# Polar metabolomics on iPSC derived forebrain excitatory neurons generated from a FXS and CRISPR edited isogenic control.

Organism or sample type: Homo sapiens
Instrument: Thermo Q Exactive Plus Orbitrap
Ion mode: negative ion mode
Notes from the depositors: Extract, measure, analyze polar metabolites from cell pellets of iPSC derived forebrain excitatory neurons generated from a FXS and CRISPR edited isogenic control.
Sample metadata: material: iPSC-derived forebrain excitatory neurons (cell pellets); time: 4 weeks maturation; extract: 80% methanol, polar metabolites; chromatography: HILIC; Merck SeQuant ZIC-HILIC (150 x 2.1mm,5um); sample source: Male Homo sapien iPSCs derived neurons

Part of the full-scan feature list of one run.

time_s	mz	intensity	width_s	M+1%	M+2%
486	159.067	6.1e5	9	9	-
486	136.051	5.9e5	11	-	-
486	120.056	5.6e5	9	6	-
486	105.045	4.9e5	9	-	-
486	150.066	4.4e5	9	-	-
486	82.028	4.2e5	46	-	-
486	124.051	3.9e5	9	-	-
486	172.062	3.8e5	7	-	-
486	123.055	3.5e5	9	-	-
486	81.044	3.3e5	46	-	-
486	162.066	3.2e5	13	-	-
486	108.019	3.1e5	11	-	-
486	110.035	3.0e5	10	-	-
486	203.028	2.9e5	13	-	-
486	177.077	2.8e5	9	-	-
486	173.045	2.8e5	23	-	-
488	88.039	2.3e6	4	-	-
488	130.086	1.5e6	32	-	-
488	116.071	1.2e6	45	-	-
488	89.023	6.9e5	24	-	-
488	165.040	4.1e5	16	-	-
491	298.114	1.7e6	16	11	-
491	171.006	5.3e5	13	-	-
491	271.103	4.9e5	9	10	-
492	130.050	1.7e6	13	6	-
492	130.061	5.3e5	11	-	-
492	157.122	3.0e5	69	12	-
492	283.114	3.3e5	7	9	-
493	88.039	3.8e6	7	4	-
495	367.105	4.0e5	13	15	5
498	112.050	6.1e5	14	-	-
499	109.040	1.0e6	9	-	-
499	202.072	3.0e5	14	-	-
501	325.126	5.3e5	10	12	3
502	154.061	1.6e6	12	-	-
502	230.039	4.1e5	16	6	-
503	313.113	1.8e6	14	-	-
503	121.028	8.5e5	16	7	-
503	167.043	4.9e5	23	-	-
503	87.044	3.0e5	35	-	-
505	165.018	1.4e6	13	9	-
506	145.061	2.8e7	14	6	-
506	124.006	3.9e6	12	2	5
506	127.050	2.6e6	14	5	-
506	76.969	5.1e5	35	-	-
507	540.054	8.8e5	12	17	4
507	662.103	7.0e5	12	26	-
507	292.059	4.5e5	12	-	-
508	193.035	1.9e6	13	-	-
508	175.024	1.2e6	13	7	-
509	161.045	2.1e6	6	-	-
509	154.061	1.8e6	6	-	-
509	109.040	9.6e5	4	7	-
509	121.040	4.6e5	19	-	-
510	466.124	5.8e5	10	16	5
511	130.086	1.3e6	17	-	-
511	136.051	4.0e5	17	-	-
512	75.007	3.1e5	43	-	-
512	487.179	2.1e6	12	20	5
514	131.045	1.1e6	9	5	-
514	92.024	3.8e5	25	-	-
514	113.034	2.7e5	16	-	-
515	131.035	7.8e5	17	-	-
515	118.040	4.8e5	23	-	-
515	120.056	3.6e5	35	-	-
515	299.097	2.8e5	10	-	-
515	473.163	3.6e5	10	18	5
516	161.045	4.0e6	10	6	1
516	188.056	3.8e6	14	8	1
516	99.044	3.8e5	14	-	-
517	341.109	9.6e5	13	13	3
518	377.086	3.5e5	15	-	-
519	404.105	4.2e5	14	16	-
522	104.034	3.1e6	6	-	-
522	154.061	1.8e6	13	7	3
524	74.023	1.5e6	6	-	-
525	306.077	1.8e6	10	11	5
528	130.086	1.1e6	11	-	-
528	118.050	7.0e5	11	-	-
528	168.027	3.4e5	13	-	-
528	315.081	3.5e5	7	13	2
529	74.023	4.5e6	6	-	-
529	131.035	3.2e5	6	-	-
530	343.076	4.2e5	9	14	2
531	88.039	3.7e6	7	-	-
531	174.031	9.9e5	7	-	-
531	174.029	3.8e5	7	-	-
531	174.016	3.2e5	7	-	-
532	104.034	5.3e6	10	4	27
532	214.048	9.0e5	13	-	-
532	371.071	8.3e5	7	11	3
532	174.113	3.8e5	9	-	-
532	174.062	3.5e5	6	-	-
532	174.052	2.8e5	10	-	-
534	146.045	1.3e7	16	5	-
534	94.979	2.3e6	105	-	-
534	114.055	1.1e6	9	-	-
534	96.968	1.0e6	6	-	-
534	89.023	5.1e5	16	-	-
535	174.040	1.8e8	16	7	1
535	130.050	1.4e7	14	5	-
535	128.034	5.0e6	21	7	-
535	88.039	4.4e6	17	-	-
535	114.018	3.7e6	14	5	-
535	156.029	2.3e6	14	6	-
535	102.055	1.7e6	16	-	-
535	115.002	1.5e6	19	5	-
535	112.039	1.3e6	11	6	-
535	175.037	7.5e5	14	-	-
535	76.969	5.6e5	34	-	-
535	134.046	4.6e5	173	-	-
535	80.964	3.1e5	9	-	-
538	78.958	2.2e6	7	-	-
538	173.965	3.6e5	17	-	-
539	106.040	3.6e6	6	-	-
539	130.086	1.1e6	6	-	-
539	109.040	8.8e5	7	-	-
539	83.024	6.3e5	6	-	-
539	90.008	4.2e5	7	-	-
539	134.035	3.5e5	7	-	-
542	96.968	4.8e6	16	-	-
542	182.058	3.5e6	16	6	-
542	244.059	1.8e6	15	7	3
542	160.061	6.9e5	13	9	-
542	133.032	3.7e5	6	-	-
542	95.961	3.2e5	16	-	-
542	152.011	2.8e5	11	-	-
544	168.042	5.8e5	14	-	-
544	122.984	4.5e5	16	-	-
544	228.064	2.9e5	14	7	-
545	114.055	1.1e6	46	-	-
545	116.071	9.6e5	43	-	-
545	89.023	5.3e5	6	-	-
545	126.935	3.9e5	27	-	-
545	80.964	3.7e5	7	-	-
547	132.029	1.7e7	13	5	3
547	109.039	1.2e6	6	-	-
549	171.006	3.0e5	13	-	-
551	154.061	1.1e6	10	-	-
552	109.039	9.1e5	9	-	-
557	294.083	8.9e5	9	11	-
558	210.028	1.4e6	12	4	-
559	106.040	4.4e6	20	-	-
559	147.029	2.5e6	16	-	-
559	154.061	9.6e5	6	-	-
559	117.018	7.9e5	10	6	-
560	606.075	1.3e6	10	19	5
561	112.050	1.9e6	17	5	-
561	129.018	8.6e5	13	6	-
561	87.007	4.0e5	26	-	-
565	191.019	4.2e5	25	-	-
567	154.061	1.7e6	12	6	-
567	76.969	4.8e5	32	-	-
568	83.024	9.5e5	6	-	-
570	107.035	2.6e6	20	-	-
570	145.051	1.5e6	35	-	-
570	109.040	1.3e6	17	-	-
570	132.056	1.1e6	39	-	-
570	131.035	8.4e5	32	6	-
570	91.029	6.3e5	32	-	-
570	148.051	6.1e5	35	-	-
570	122.035	6.0e5	23	-	-
570	121.051	5.6e5	54	-	-
570	136.051	5.0e5	16	-	-
570	92.024	4.9e5	15	-	-
570	163.062	4.6e5	27	-	-
570	74.023	4.2e5	32	-	-
570	82.028	4.2e5	15	-	-
570	118.050	3.9e5	30	-	-
570	81.044	3.5e5	101	-	-
570	186.078	3.5e5	55	-	-
570	105.045	3.5e5	30	10	-
570	150.066	3.4e5	75	-	-
570	108.019	3.3e5	15	-	-
570	80.964	3.1e5	17	-	-
570	82.040	2.9e5	15	-	-
570	147.067	2.9e5	36	-	-
571	89.023	5.1e5	25	-	-
574	78.958	1.7e6	4	-	-
575	101.023	3.5e5	27	-	-
577	193.035	1.5e7	12	7	1
577	130.086	1.1e6	7	-	-
577	113.023	9.9e5	17	6	-
577	89.023	6.5e5	6	-	-
577	128.034	5.7e5	6	-	-
577	103.002	4.9e5	17	-	-
577	175.024	4.5e5	20	8	-
577	395.064	8.6e5	6	14	4
578	131.035	6.2e5	6	-	-
578	93.033	4.8e5	22	-	-
578	105.045	3.1e5	7	-	-
580	291.013	3.4e5	12	-	-
581	140.011	6.5e6	12	2	-
584	94.979	1.0e6	9	-	-
584	237.989	8.2e5	13	4	1
586	96.968	7.4e7	7	0	-
586	107.035	3.3e6	12	5	-
586	132.056	1.3e6	6	9	-
586	131.035	9.0e5	10	6	18
586	118.040	6.2e5	26	-	-
586	157.051	5.8e5	26	-	-
586	133.051	5.7e5	36	-	-
586	171.067	5.2e5	53	-	-
586	130.040	5.1e5	23	-	-
586	120.056	4.7e5	23	-	-
586	172.062	3.0e5	36	-	-
587	78.958	3.9e7	9	0	1
587	176.935	2.8e7	7	0	-
587	106.040	5.4e6	23	5	3
587	292.924	2.2e6	29	-	-
587	109.039	1.4e6	13	-	-
587	130.086	1.1e6	14	-	-
587	116.070	8.5e5	7	-	-
587	91.029	7.1e5	42	6	-
587	134.035	5.0e5	12	5	-
587	90.008	5.0e5	26	-	-
587	159.067	4.4e5	52	-	-
587	105.045	4.4e5	12	-	-
587	123.055	3.1e5	101	-	-
587	162.066	2.8e5	33	-	-
588	194.946	3.0e7	20	-	-
588	98.973	6.9e5	19	-	-
588	196.950	5.8e5	19	-	-
588	93.033	4.9e5	6	13	-
590	96.968	7.5e7	10	-	-
590	158.924	2.3e6	19	-	-
590	178.939	4.2e5	17	-	-
591	414.846	2.7e6	23	-	-
591	89.023	6.0e5	14	-	-
591	216.928	5.5e5	80	-	-
591	182.996	3.5e5	14	-	-
591	210.007	2.9e5	14	-	-
593	133.013	9.2e6	13	5	1
593	115.002	1.2e6	10	6	-
593	334.880	5.7e5	41	-	-
594	78.958	3.4e7	9	-	-
594	512.823	7.7e5	26	-	-
594	161.045	5.1e5	16	-	-
594	126.935	4.2e5	52	-	-
596	106.040	5.6e6	32	-	-
596	179.055	5.6e6	16	8	1
596	132.056	1.4e6	9	-	-
596	131.035	1.2e6	6	-	-
596	122.035	5.9e5	33	-	-
596	128.034	5.3e5	7	-	-
596	390.901	3.4e5	30	-	-
596	187.062	3.0e5	25	-	-
597	109.040	9.7e5	6	8	-
597	80.964	3.4e5	23	-	-
597	75.007	2.9e5	103	-	-
600	116.071	8.3e5	111	-	-
600	445.054	3.0e5	10	13	3
601	78.958	2.0e7	7	-	-
601	107.035	2.1e6	6	-	-
601	94.979	8.5e5	6	-	-
603	96.968	3.6e7	12	-	-
603	93.033	5.0e5	45	-	-
603	74.023	3.0e5	6	-	-
603	135.944	2.8e5	43	-	-
606	314.906	4.9e5	72	-	-
607	128.034	4.7e5	9	-	-
609	505.989	6.7e5	19	-	-
610	78.958	1.5e7	10	-	-
610	135.029	7.0e5	17	4	-
610	152.985	5.0e5	13	-	-
610	565.048	1.6e6	13	18	5
610	402.995	5.7e5	13	-	-
612	109.039	9.5e5	13	-	-
613	96.968	2.0e7	12	-	-
613	130.086	8.9e5	13	-	-
613	126.935	3.6e5	13	-	-
614	80.964	3.3e5	60	-	-
616	364.082	3.3e6	10	12	4
617	74.023	3.0e5	69	-	-
619	78.958	7.8e6	9	-	-
619	89.023	4.5e5	9	-	-
619	96.959	3.8e5	20	-	-
620	196.894	3.9e5	61	-	-
625	109.039	1.2e6	10	-	-
625	128.034	6.7e5	10	-	-
626	78.958	5.6e6	16	-	-
628	96.968	9.5e6	15	-	-
628	401.061	3.6e6	14	13	3
628	146.045	3.0e5	15	-	-
628	303.084	1.8e7	13	12	2
628	285.073	6.9e6	13	12	2
628	459.066	7.3e5	9	-	-
629	154.974	9.1e5	15	-	-
629	96.008	2.9e5	10	-	-
630	107.035	2.4e6	32	-	-
638	91.029	4.4e5	6	-	-
638	289.068	4.2e5	10	-	-
639	176.935	2.1e6	18	-	-
642	96.968	7.7e6	4	-	-
644	254.913	3.9e5	28	-	-
645	168.980	4.1e5	13	-	-
647	96.968	6.9e6	10	-	-
649	106.040	4.0e6	22	-	-
649	83.024	8.8e5	22	-	-
649	130.086	7.4e5	10	-	-
649	91.029	6.2e5	19	6	-
649	122.035	5.6e5	35	-	-
649	148.051	5.3e5	7	9	-
649	136.051	4.6e5	35	-	-
649	124.050	2.8e5	34	-	-
651	254.991	5.4e6	16	7	2
655	89.023	4.6e5	10	-	-
655	88.987	4.0e5	15	-	-
657	96.959	3.3e6	18	-	-
657	130.086	7.5e5	15	-	-
657	108.019	2.8e5	35	-	-
658	107.035	2.7e6	44	5	-
658	132.056	1.3e6	58	-	-
658	109.040	1.1e6	31	-	-
658	148.051	5.6e5	7	-	-
658	130.040	4.5e5	25	-	-
658	92.024	4.5e5	35	-	-
659	611.146	2.7e6	10	25	10
660	305.069	5.3e5	10	22	-
663	138.970	3.7e5	7	-	-
664	96.959	1.5e7	13	-	-
664	80.964	2.9e5	7	-	-
666	194.936	7.4e5	19	-	-
667	98.955	6.8e5	13	-	-
667	138.970	4.3e5	9	-	-
667	174.937	4.2e5	13	-	-
669	194.927	2.6e6	10	-	-
669	216.909	3.2e5	10	-	-
669	80.964	2.8e5	4	-	-
670	96.959	1.4e7	6	-	-
670	89.023	4.6e5	13	-	-
673	93.033	5.2e5	35	-	-
674	148.051	6.0e5	10	-	-
674	91.029	5.9e5	15	-	-
674	118.040	5.2e5	45	6	-
674	173.008	4.2e5	15	8	-
674	90.008	3.8e5	60	-	-
674	105.045	3.5e5	44	-	-
674	129.018	3.1e5	15	-	-
674	147.067	3.1e5	58	-	-
676	78.958	2.2e6	6	-	-
679	148.051	3.8e5	4	-	-
680	191.019	6.9e6	34	7	1
680	111.008	8.5e5	29	8	-
680	89.023	4.1e5	6	-	-
682	175.024	3.2e5	13	7	-
683	91.029	3.2e5	7	-	-
685	93.033	4.8e5	23	-	-
688	109.040	7.2e5	6	-	-
690	194.946	9.1e5	54	-	-
690	128.034	3.4e5	6	-	-
692	109.040	7.3e5	4	-	-
696	78.958	1.9e6	9	-	-
701	130.086	6.6e5	16	-	-
701	89.023	4.9e5	25	-	-
701	80.964	3.3e5	28	-	-
701	74.023	2.8e5	73	-	-
703	109.040	9.6e5	20	-	-
703	83.024	6.3e5	6	-	-
703	148.051	4.3e5	46	-	-
703	121.051	3.5e5	10	7	-
703	92.024	3.4e5	41	-	-
705	91.029	4.6e5	16	-	-
705	80.964	2.8e5	16	-	-
709	93.033	4.7e5	9	-	-
712	83.024	5.5e5	9	-	-
714	93.033	4.6e5	12	-	-
715	130.086	5.1e5	6	-	-
715	128.034	4.0e5	23	-	-
719	109.040	8.8e5	15	-	-
719	83.024	6.3e5	15	-	-
722	78.958	1.4e6	12	-	-
725	89.023	4.6e5	28	-	-
725	121.051	3.8e5	22	-	-
725	80.964	2.9e5	7	-	-
725	90.008	2.8e5	30	-	-
733	78.958	1.3e6	12	-	-
733	130.086	5.2e5	10	-	-
735	134.046	2.9e5	49	-	-
738	83.024	4.7e5	7	-	-
740	93.033	4.5e5	16	-	-
740	91.029	4.5e5	13	-	-
740	120.056	3.3e5	7	-	-
743	83.024	5.2e5	7	-	-
746	78.958	1.2e6	7	-	-
747	91.029	3.6e5	6	-	-
753	145.097	2.8e5	6	-	-
756	91.029	3.2e5	6	-	-
757	89.023	4.9e5	26	-	-
757	128.034	2.8e5	7	-	-
759	83.024	6.4e5	7	-	-
760	130.086	5.2e5	14	-	-
760	145.097	5.0e5	7	-	-
760	120.056	3.2e5	17	-	-
762	109.040	1.1e6	10	-	-
762	83.024	8.1e5	4	-	-
762	91.029	5.1e5	6	-	-
762	136.051	4.0e5	10	6	-
762	92.024	4.0e5	12	-	-
762	82.028	3.2e5	90	-	-
